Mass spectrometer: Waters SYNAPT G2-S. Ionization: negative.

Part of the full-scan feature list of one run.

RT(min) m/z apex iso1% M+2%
7.54 422.985 5.1e2 - -
7.54 281.175 4.6e2 - -
7.54 197.155 3.5e2 - -
7.54 409.188 3.0e2 - -
7.55 351.055 2.2e3 30 -
7.55 403.176 4.7e2 - -
7.57 351.182 2.7e3 20 -
7.57 395.208 2.1e3 - -
7.57 433.236 3.6e2 - -
7.57 335.186 3.3e2 - -
7.57 294.142 2.5e2 - -
7.59 173.060 7.0e2 - -
7.59 414.157 4.6e2 - -
7.59 334.013 3.6e2 - -
7.59 602.191 3.1e2 - -
7.59 384.186 2.8e2 - -
7.60 293.140 1.5e3 16 -
7.60 383.208 9.7e2 - -
7.60 253.018 8.6e2 - -
7.60 385.224 6.4e2 - -
7.60 124.007 3.6e2 - -
7.60 377.162 3.5e2 - -
7.60 953.434 3.4e2 - -
7.60 299.187 2.8e2 - -
7.60 249.083 2.7e2 - -
7.60 373.163 2.6e2 - -
7.62 309.171 6.2e2 - -
7.62 379.013 5.3e2 - -
7.62 514.078 3.8e2 - -
7.64 323.023 6.7e2 - -
7.64 809.383 3.9e2 - -
7.64 205.979 2.6e2 - -
7.64 315.254 2.5e2 - -
7.66 130.966 5.6e2 - -
7.66 361.076 4.3e2 - -
7.66 398.126 3.5e2 - -
7.66 714.177 2.7e2 - -
7.67 283.061 3.2e3 16 -
7.67 268.037 6.5e2 - -
7.67 385.079 4.3e2 - -
